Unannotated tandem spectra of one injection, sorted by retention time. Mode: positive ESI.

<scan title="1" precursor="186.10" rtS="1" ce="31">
<mz>77.07 95.09 97.17 104.16 110.11 111.17 120.11 123.11 125.16 138.17 139.13 140.18 142.32 143.01 149.12 151.08 153.10 157.07 158.12 167.12 168.27 169.06 170.08</mz>
<intensity>5 6 3 6 37 5 9 26 5 6 15 7 3 11 6 13 3 20 5 70 38 100 67</intensity>
</scan>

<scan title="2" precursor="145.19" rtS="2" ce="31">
<mz>85.16 86.14 98.18 99.11 102.00 103.21 127.04</mz>
<intensity>93 6 3 19 5 7 100</intensity>
</scan>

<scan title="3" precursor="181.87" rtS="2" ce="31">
<mz>133.16 134.13 135.13 136.15 154.06 163.18 164.01 164.97</mz>
<intensity>50 100 42 7 3 14 27 4</intensity>
</scan>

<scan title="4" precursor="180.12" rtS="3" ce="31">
<mz>105.16 123.10 132.08 133.14 134.13 135.18 138.19 147.06 151.10 152.11 161.09 162.05 163.07</mz>
<intensity>4 3 5 58 74 20 4 4 12 15 13 43 100</intensity>
</scan>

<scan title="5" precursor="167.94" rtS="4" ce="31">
<mz>95.11 105.14 107.17 109.12 111.09 121.21 122.18 123.09 125.09 126.24 131.26 135.04 139.06 140.09 141.11 149.06 150.02 151.14</mz>
<intensity>5 7 6 7 3 37 13 20 12 6 3 5 26 27 4 56 100 34</intensity>
</scan>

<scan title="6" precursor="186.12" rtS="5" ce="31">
<mz>77.12 95.09 104.12 110.17 111.22 120.01 123.21 125.14 138.10 139.11 140.15 143.01 149.22 151.18 157.14 158.16 167.10 168.29 169.05 170.01</mz>
<intensity>4 8 8 33 4 10 24 3 4 17 5 12 6 14 9 4 53 38 100 73</intensity>
</scan>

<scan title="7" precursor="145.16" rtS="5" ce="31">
<mz>85.15 86.21 99.09 101.98 103.12 126.01 127.09</mz>
<intensity>100 7 19 6 6 4 100</intensity>
</scan>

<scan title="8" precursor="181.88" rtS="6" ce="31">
<mz>133.19 134.13 135.11 136.20 154.18 163.16 164.04 165.10</mz>
<intensity>52 100 42 6 4 15 31 4</intensity>
</scan>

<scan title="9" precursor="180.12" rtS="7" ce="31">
<mz>105.06 132.28 133.16 134.15 135.16 137.03 150.94 152.14 161.32 162.12 163.08</mz>
<intensity>4 5 46 54 19 3 13 12 16 37 100</intensity>
</scan>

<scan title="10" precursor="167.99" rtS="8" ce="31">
<mz>81.28 95.15 97.17 105.09 107.19 109.32 111.19 121.14 122.18 123.13 124.13 125.10 126.17 131.09 131.97 135.05 136.04 138.02 139.12 140.21 141.18 149.06 150.03 151.08</mz>
<intensity>4 6 4 8 12 5 5 32 17 22 4 19 6 3 3 6 3 3 41 27 5 74 100 48</intensity>
</scan>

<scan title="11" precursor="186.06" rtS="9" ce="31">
<mz>77.10 95.11 104.11 110.14 111.18 120.10 123.15 125.40 138.32 139.10 140.22 142.93 149.25 151.08 153.04 157.16 158.14 167.11 168.26 169.04 170.10</mz>
<intensity>5 7 7 37 5 9 27 3 5 15 6 12 7 15 4 16 4 86 43 100 68</intensity>
</scan>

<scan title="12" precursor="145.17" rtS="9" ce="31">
<mz>85.11 86.19 98.09 99.08 101.97 103.11 126.02 127.06</mz>
<intensity>100 6 3 18 6 6 4 100</intensity>
</scan>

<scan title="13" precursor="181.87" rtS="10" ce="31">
<mz>133.14 134.17 135.12 136.22 153.18 154.15 162.02 163.30 164.04</mz>
<intensity>47 100 42 6 4 6 4 22 33</intensity>
</scan>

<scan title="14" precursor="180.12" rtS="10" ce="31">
<mz>105.15 121.06 123.07 132.05 133.09 134.13 135.11 138.23 145.15 146.99 151.06 152.06 161.28 162.02 163.06</mz>
<intensity>4 4 5 5 52 69 22 3 3 3 11 11 20 32 100</intensity>
</scan>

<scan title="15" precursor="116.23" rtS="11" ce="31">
<mz>70.10 71.13 84.07 88.13 97.12 98.13 99.13</mz>
<intensity>100 4 13 5 5 13 4</intensity>
</scan>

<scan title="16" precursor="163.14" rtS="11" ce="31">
<mz>89.15 101.11 105.04 107.08 117.09 118.02 119.03 121.17 131.16 132.01 134.00 135.12 136.09 143.96 145.09 145.95</mz>
<intensity>29 6 4 100 13 6 6 3 4 23 14 6 4 4 19 32</intensity>
</scan>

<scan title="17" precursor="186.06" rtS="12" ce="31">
<mz>77.16 95.07 104.08 107.17 110.13 111.17 120.10 123.24 126.14 138.29 139.19 140.14 143.07 149.23 151.12 153.11 157.11 158.14 167.09 168.24 169.02 170.01</mz>
<intensity>5 7 7 4 37 4 9 21 3 5 15 8 13 7 12 7 17 8 83 46 100 81</intensity>
</scan>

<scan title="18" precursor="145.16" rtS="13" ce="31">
<mz>85.14 86.13 98.23 99.11 101.97 103.14 126.26 127.06</mz>
<intensity>100 7 4 18 6 6 6 100</intensity>
</scan>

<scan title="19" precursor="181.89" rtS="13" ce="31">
<mz>133.17 134.12 135.11 136.18 154.18 161.95 163.10 163.96 165.07</mz>
<intensity>47 100 42 6 4 4 15 29 4</intensity>
</scan>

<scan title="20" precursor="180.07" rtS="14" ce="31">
<mz>105.11 121.12 132.26 133.10 134.15 135.15 137.14 138.14 147.02 151.03 152.05 161.19 162.01 163.05</mz>
<intensity>3 3 9 47 59 18 3 4 5 14 15 22 45 100</intensity>
</scan>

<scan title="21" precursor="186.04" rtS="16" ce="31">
<mz>77.14 95.06 104.06 109.16 110.18 111.13 120.16 123.22 126.22 138.34 139.16 140.21 142.94 149.19 150.30 151.13 153.10 157.11 158.09 167.12 168.34 169.08 170.11</mz>
<intensity>5 7 8 3 32 5 9 24 3 6 18 7 14 6 4 14 6 18 5 76 45 100 68</intensity>
</scan>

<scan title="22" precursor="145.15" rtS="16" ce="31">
<mz>85.13 86.13 98.12 99.10 102.07 103.17 126.01 127.06</mz>
<intensity>100 7 4 15 6 7 4 93</intensity>
</scan>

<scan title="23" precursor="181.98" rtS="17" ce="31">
<mz>105.14 133.16 134.11 135.13 136.11 153.15 154.11 162.03 163.21 164.00 165.09</mz>
<intensity>6 55 100 52 8 4 6 4 15 42 5</intensity>
</scan>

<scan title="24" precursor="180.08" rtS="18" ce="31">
<mz>105.02 132.18 133.10 134.11 135.11 137.15 138.09 146.93 148.06 150.99 152.11 161.09 162.00 163.07</mz>
<intensity>4 7 46 62 16 4 4 3 3 19 13 11 48 100</intensity>
</scan>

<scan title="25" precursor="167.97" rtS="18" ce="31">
<mz>81.15 95.17 97.23 105.09 107.09 109.05 111.12 121.06 122.11 123.18 124.12 125.11 126.08 131.12 134.98 139.08 140.11 141.05 149.06 150.01 151.10</mz>
<intensity>5 4 4 10 19 6 6 43 19 19 5 19 5 3 7 34 33 5 72 100 40</intensity>
</scan>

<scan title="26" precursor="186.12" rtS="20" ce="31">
<mz>77.10 95.14 104.11 110.07 111.13 120.14 123.20 125.17 139.12 140.12 142.40 143.08 149.16 150.46 151.16 153.07 157.17 158.10 167.07 168.25 169.04 170.09</mz>
<intensity>5 7 8 30 4 10 25 3 12 5 4 13 7 4 13 4 11 4 55 36 100 71</intensity>
</scan>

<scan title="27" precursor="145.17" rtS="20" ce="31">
<mz>85.11 86.15 98.28 99.09 101.99 103.19 127.03</mz>
<intensity>100 7 3 16 6 6 100</intensity>
</scan>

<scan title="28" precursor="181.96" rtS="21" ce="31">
<mz>105.09 123.20 133.16 134.14 135.12 136.12 154.14 161.98 163.28 163.98 165.09</mz>
<intensity>5 3 55 100 46 5 4 4 20 42 4</intensity>
</scan>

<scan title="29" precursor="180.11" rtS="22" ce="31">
<mz>105.17 132.15 133.13 134.15 135.18 138.20 145.18 150.96 152.08 161.23 162.01 163.07</mz>
<intensity>4 5 50 71 16 4 3 13 12 17 42 100</intensity>
</scan>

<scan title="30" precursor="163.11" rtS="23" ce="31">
<mz>89.08 101.21 105.11 107.06 117.11 118.00 119.12 121.13 131.96 134.03 135.05 136.00 144.03 145.12 145.94 147.19</mz>
<intensity>25 5 5 100 12 5 8 4 15 11 5 3 4 23 25 4</intensity>
</scan>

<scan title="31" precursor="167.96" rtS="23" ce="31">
<mz>81.22 93.16 95.00 97.08 105.14 107.11 108.12 109.16 111.21 121.11 122.15 123.14 125.20 126.20 131.22 132.07 134.96 138.48 139.14 140.19 141.06 149.04 150.02 151.17</mz>
<intensity>5 5 3 4 4 13 3 6 5 43 19 15 15 4 5 4 5 7 26 21 4 62 100 42</intensity>
</scan>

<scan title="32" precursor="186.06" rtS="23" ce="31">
<mz>77.14 95.10 99.88 104.14 110.11 111.09 120.00 123.21 125.16 126.11 138.15 139.08 140.11 142.93 149.13 150.34 151.06 153.09 157.07 158.05 167.08 168.38 169.09 170.09</mz>
<intensity>6 11 4 10 32 5 13 22 4 4 3 18 7 17 8 4 13 5 19 6 81 44 89 100</intensity>
</scan>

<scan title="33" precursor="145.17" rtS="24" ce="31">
<mz>85.12 86.20 99.10 102.00 103.16 126.17 127.07</mz>
<intensity>100 6 15 6 6 5 87</intensity>
</scan>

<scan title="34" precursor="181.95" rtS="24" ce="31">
<mz>105.05 133.13 134.15 135.13 136.18 153.06 154.13 163.24 163.98 165.16</mz>
<intensity>4 49 100 42 7 3 5 20 45 4</intensity>
</scan>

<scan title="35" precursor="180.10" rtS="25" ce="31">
<mz>105.13 123.10 132.29 133.17 134.14 135.19 147.06 151.04 152.06 153.15 161.28 162.05 163.15</mz>
<intensity>4 3 5 43 55 16 3 12 10 3 19 38 100</intensity>
</scan>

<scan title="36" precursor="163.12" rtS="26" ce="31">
<mz>89.08 101.13 105.03 107.07 117.08 118.03 118.99 121.19 132.05 134.00 135.03 136.08 144.15 145.06 146.02 147.08</mz>
<intensity>29 6 4 100 14 5 7 4 13 8 6 4 5 21 35 5</intensity>
</scan>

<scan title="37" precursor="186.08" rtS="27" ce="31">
<mz>77.10 95.05 104.16 110.08 111.19 120.01 123.13 138.15 139.22 140.07 141.11 143.08 149.17 151.12 153.01 157.04 158.04 167.07 168.25 169.06 170.02</mz>
<intensity>5 8 8 28 4 10 21 3 12 4 4 14 4 12 3 13 4 66 38 100 86</intensity>
</scan>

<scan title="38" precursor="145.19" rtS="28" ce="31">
<mz>85.11 86.12 99.08 102.00 103.12 127.11</mz>
<intensity>100 7 16 7 7 99</intensity>
</scan>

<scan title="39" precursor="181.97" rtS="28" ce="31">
<mz>105.09 133.15 134.13 135.13 136.18 154.06 163.29 163.96</mz>
<intensity>3 50 100 42 7 5 20 50</intensity>
</scan>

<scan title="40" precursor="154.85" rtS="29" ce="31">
<mz>71.25 81.17 83.18 85.13 93.11 94.37 95.15 96.16 97.18 99.07 108.08 109.12 110.11 111.09 112.20 113.17 119.07 122.14 123.11 126.14 127.05 135.94 137.14 138.07</mz>
<intensity>3 4 3 4 26 5 15 3 7 5 9 46 15 8 4 8 4 6 4 9 10 100 98 4</intensity>
</scan>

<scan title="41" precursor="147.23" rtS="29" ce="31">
<mz>58.14 72.12 73.21 75.14 112.13 129.15 130.15</mz>
<intensity>3 51 4 26 12 100 12</intensity>
</scan>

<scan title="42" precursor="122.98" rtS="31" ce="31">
<mz>57.18 67.13 79.04 81.13 94.11 95.16 96.28 103.91 105.10 113.95 114.75 123.27</mz>
<intensity>16 14 42 100 4 40 4 4 13 8 8 5</intensity>
</scan>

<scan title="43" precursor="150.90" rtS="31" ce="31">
<mz>107.10 109.18 123.15 132.90</mz>
<intensity>14 3 5 100</intensity>
</scan>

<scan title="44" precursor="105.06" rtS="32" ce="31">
<mz>87.16</mz>
<intensity>100</intensity>
</scan>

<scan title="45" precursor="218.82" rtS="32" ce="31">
<mz>200.88 218.78</mz>
<intensity>100 6</intensity>
</scan>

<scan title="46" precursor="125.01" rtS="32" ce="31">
<mz>57.43 68.02 69.16 79.99 81.09 82.24 85.12 93.21 95.14 96.26 97.17 98.07 99.17 101.70 102.97 105.19 107.06 108.04 109.11 115.28 116.16</mz>
<intensity>7 4 9 18 57 35 20 14 6 22 57 21 9 4 3 5 48 8 16 100 12</intensity>
</scan>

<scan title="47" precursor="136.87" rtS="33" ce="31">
<mz>81.29 93.18 95.24 108.08 109.14 118.00 118.98</mz>
<intensity>3 5 6 15 10 100 26</intensity>
</scan>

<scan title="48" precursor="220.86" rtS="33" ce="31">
<mz>201.89 202.91 220.80</mz>
<intensity>100 44 3</intensity>
</scan>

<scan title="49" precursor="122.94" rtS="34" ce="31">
<mz>57.09 67.10 79.03 80.42 81.17 95.11 104.11 105.18 107.04 114.00 123.20</mz>
<intensity>20 8 8 6 100 40 3 8 5 6 14</intensity>
</scan>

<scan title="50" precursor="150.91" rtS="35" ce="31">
<mz>107.11 109.10 123.17 126.88 132.89</mz>
<intensity>16 3 6 4 100</intensity>
</scan>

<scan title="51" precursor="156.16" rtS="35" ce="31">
<mz>110.13</mz>
<intensity>100</intensity>
</scan>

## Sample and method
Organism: Rattus norvegicus
Acquired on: Thermo Q Exactive Orbitrap
Run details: method: positive mode, reversed phase C18-PFP; material: brain tissue; chromatography: Reversed phase; ACE Excel 2 C18-PFP (100 x 2.1mm, 2um)
Study: Cocaine administration and withdrawal
Repository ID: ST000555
